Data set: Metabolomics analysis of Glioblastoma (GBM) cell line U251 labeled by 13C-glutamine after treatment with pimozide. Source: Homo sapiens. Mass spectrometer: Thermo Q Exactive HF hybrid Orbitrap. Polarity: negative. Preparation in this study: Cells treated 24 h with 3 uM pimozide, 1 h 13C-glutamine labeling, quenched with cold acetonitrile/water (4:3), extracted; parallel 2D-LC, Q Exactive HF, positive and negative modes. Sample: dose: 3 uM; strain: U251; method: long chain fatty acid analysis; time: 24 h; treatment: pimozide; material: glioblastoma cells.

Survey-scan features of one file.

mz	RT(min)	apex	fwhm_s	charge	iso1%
337.126	9.21	1.0e5	30	-	-
459.202	9.21	2.9e5	4	1	27
353.198	9.21	1.4e5	7	1	24
388.307	9.21	1.1e5	3	-	-
374.292	9.21	1.4e5	3	1	25
358.297	9.22	1.8e5	4	1	25
741.148	9.23	2.2e5	3	1	44
381.313	9.24	5.4e5	3	1	25
538.280	9.25	4.6e5	3	1	29
440.303	9.25	1.2e5	3	1	24
283.080	9.25	3.5e5	5	1	20
251.202	9.26	1.3e5	3	-	-
315.254	9.27	3.8e5	3	-	-
701.167	9.28	3.6e5	3	1	50
507.333	9.28	9.9e4	4	1	37
405.313	9.28	1.8e5	3	1	28
521.348	9.28	1.1e5	3	1	35
448.248	9.28	7.0e5	3	1	24
609.138	9.28	1.4e5	3	1	45
613.301	9.28	1.4e5	4	-	-
268.098	9.28	9.8e4	5	-	-
540.340	9.29	1.6e5	3	1	32
267.197	9.30	3.9e5	4	1	18
543.340	9.30	2.4e5	3	1	30
255.197	9.30	3.3e5	6	1	16
271.228	9.30	1.0e5	4	-	-
499.314	9.32	1.6e5	3	1	30
524.299	9.33	1.0e5	3	-	-
381.313	9.34	1.5e5	3	-	-
311.223	9.34	1.2e5	25	-	-
768.486	9.34	1.4e5	3	-	-
632.320	9.34	1.0e5	2	1	36
526.270	9.34	9.2e4	3	1	31
608.230	9.34	3.0e5	3	1	42
618.304	9.34	2.2e5	3	1	36
604.288	9.34	1.5e5	2	1	29
506.357	9.35	2.6e5	6	1	30
323.187	9.35	2.3e5	6	-	-
533.300	9.35	1.9e5	3	-	-
476.278	9.35	1.4e5	3	1	27
580.327	9.35	1.1e5	3	1	33
685.368	9.35	1.8e5	3	1	34
671.351	9.35	1.5e5	3	-	-
482.253	9.35	1.3e5	4	-	-
351.184	9.35	9.6e4	4	-	-
460.185	9.36	1.3e5	4	-	-
428.277	9.36	2.7e5	3	1	24
607.123	9.36	1.4e5	3	1	50
361.261	9.37	1.3e5	3	-	-
357.229	9.37	2.1e5	4	-	-
406.990	9.37	9.9e4	4	-	-
557.274	9.38	2.6e5	3	1	32
514.218	9.38	1.1e5	3	-	-
360.258	9.38	5.4e5	3	-	-
498.261	9.38	2.1e5	3	1	27
437.291	9.38	1.2e5	3	-	-
391.286	9.38	4.8e5	3	-	-
609.138	9.39	1.8e5	4	-	-
195.139	9.39	9.8e4	7	-	-
430.318	9.39	2.5e5	4	1	42
227.202	9.39	3.8e5	4	1	16
416.302	9.39	3.4e5	4	-	-
516.235	9.39	3.3e5	4	1	27
392.289	9.39	1.3e5	3	-	-
480.271	9.39	1.2e5	3	-	-
409.191	9.39	1.0e5	4	-	-
594.178	9.39	1.7e5	4	-	-
667.183	9.39	1.2e5	2	1	39
434.242	9.39	1.1e5	3	-	-
498.193	9.40	5.7e5	3	1	33
466.254	9.40	1.7e5	3	1	26
408.252	9.40	1.2e5	4	-	-
461.262	9.40	1.4e5	2	1	23
431.260	9.40	9.2e4	3	-	-
417.304	9.40	8.9e4	4	-	-
247.072	9.41	1.8e5	16	-	-
526.315	9.41	1.2e5	3	-	-
483.152	9.41	6.7e5	17	1	30
670.202	9.41	1.1e5	3	-	-
319.195	9.41	9.6e4	3	-	-
404.151	9.41	2.8e5	6	1	27
479.242	9.41	1.5e5	3	-	-
651.277	9.42	2.1e5	4	-	-
242.071	9.42	1.6e5	12	-	-
412.282	9.42	6.3e5	3	1	24
241.574	9.42	4.1e5	14	-	-
637.261	9.42	1.8e5	4	1	32
669.199	9.42	2.7e5	3	-	-
620.322	9.42	1.7e5	3	1	32
537.015	9.42	1.2e5	71	-	-
485.150	9.42	9.0e4	13	-	-
535.316	9.43	2.3e5	3	-	-
542.329	9.43	9.4e4	2	-	-
610.246	9.43	2.5e5	3	1	37
770.501	9.43	1.3e5	3	1	56
478.294	9.43	1.1e5	3	1	29
606.304	9.43	1.1e5	3	1	29
367.177	9.43	1.3e5	5	1	25
269.212	9.44	4.0e5	11	-	-
355.176	9.44	2.9e5	5	-	-
381.312	9.44	1.4e5	3	-	-
619.290	9.44	1.7e5	4	-	-
518.253	9.44	1.6e5	4	-	-
357.174	9.44	1.4e5	3	-	-
583.043	9.44	1.0e5	40	-	-
510.320	9.46	1.0e5	4	-	-
229.181	9.46	1.6e5	4	-	-
399.323	9.46	1.9e5	3	1	26
265.148	9.46	5.7e5	4	1	16
628.257	9.46	3.0e5	3	1	36
638.330	9.46	2.2e5	3	1	32
624.314	9.46	1.5e5	3	1	28
788.507	9.46	1.3e5	3	1	46
652.345	9.46	1.1e5	3	1	28
600.353	9.46	9.7e4	2	1	38
496.305	9.46	2.3e5	3	1	29
462.964	9.46	1.3e5	3	-	-
495.152	9.46	8.7e4	18	-	-
469.304	9.47	6.3e5	3	1	27
383.328	9.47	1.0e5	3	-	-
392.292	9.47	9.9e4	3	-	-
281.176	9.48	2.0e5	6	-	-
594.277	9.48	1.2e5	3	1	30
507.321	9.48	1.1e5	3	-	-
207.103	9.48	2.5e5	6	-	-
498.320	9.48	2.4e5	3	1	28
512.336	9.48	1.7e5	3	1	28
593.274	9.49	3.5e5	3	-	-
534.284	9.49	1.9e5	3	1	26
548.299	9.49	1.5e5	4	1	30
372.161	9.50	2.2e5	5	1	27
227.166	9.50	2.1e5	5	-	-
617.275	9.50	4.4e5	3	1	32
495.367	9.50	1.5e5	3	1	31
481.354	9.50	1.5e5	3	1	30
508.268	9.50	1.2e5	3	-	-
455.242	9.51	4.4e5	3	1	21
222.114	9.52	2.9e5	4	-	-
223.134	9.52	2.3e5	4	-	-
299.147	9.52	1.3e5	5	-	-
387.239	9.53	1.5e5	4	1	26
285.171	9.53	1.8e5	6	-	-
620.320	9.53	1.1e5	3	1	33
185.155	9.54	1.7e5	9	-	-
610.247	9.54	1.4e5	3	-	-
476.214	9.54	1.1e5	4	-	-
450.263	9.55	6.8e5	3	1	24
357.174	9.55	9.0e4	3	-	-
249.150	9.55	8.8e4	5	-	-
635.285	9.55	1.4e5	3	1	31
297.171	9.55	6.7e5	5	1	19
369.193	9.55	1.7e5	5	1	22
327.218	9.56	1.2e5	28	-	-
651.277	9.56	1.2e5	3	1	34
511.387	9.56	1.1e5	3	1	29
637.260	9.56	9.5e4	3	-	-
669.200	9.56	1.4e5	3	1	42
379.216	9.56	1.6e5	4	-	-
359.164	9.56	1.4e5	6	-	-
267.160	9.57	2.2e5	5	-	-
711.384	9.57	1.9e5	3	1	37
311.150	9.58	4.4e5	5	1	18
697.368	9.58	1.4e5	3	1	32
699.150	9.58	1.1e5	3	1	51
408.252	9.58	5.3e5	5	1	22
408.312	9.58	2.7e5	4	1	27
300.201	9.58	2.4e5	11	-	-
394.297	9.58	2.1e5	4	1	29
528.330	9.58	1.7e5	3	1	31
422.328	9.58	1.4e5	4	-	-
429.209	9.58	9.3e4	6	-	-
299.223	9.59	1.1e5	4	-	-
496.258	9.60	3.2e5	5	-	-
594.179	9.60	1.5e5	4	1	31
516.235	9.60	2.7e5	9	-	-
620.319	9.60	1.0e5	3	-	-
482.253	9.61	2.9e5	4	1	28
355.194	9.61	1.7e5	4	-	-
550.314	9.61	1.2e5	4	-	-
535.316	9.61	9.1e4	2	-	-
324.172	9.61	5.5e5	3	1	21
494.739	9.61	1.8e5	3	1	39
610.247	9.61	1.2e5	3	1	42
540.329	9.61	5.0e5	3	1	27
398.266	9.61	1.9e5	3	1	29
526.315	9.62	6.1e5	3	1	29
257.212	9.62	1.7e5	3	-	-
351.163	9.62	1.5e5	2	-	-
619.019	9.62	9.0e4	13	-	-
595.279	9.62	8.9e4	3	-	-
442.293	9.63	1.8e5	3	1	30
498.261	9.63	4.0e5	3	1	28
496.304	9.63	1.5e5	6	-	-
587.010	9.63	1.0e5	20	-	-
519.149	9.63	6.9e5	6	1	27
257.176	9.63	6.4e5	4	1	16
249.579	9.63	3.2e5	6	-	-
271.228	9.63	1.0e5	3	-	-
253.181	9.63	8.7e4	8	-	-
542.346	9.63	2.6e5	2	1	29
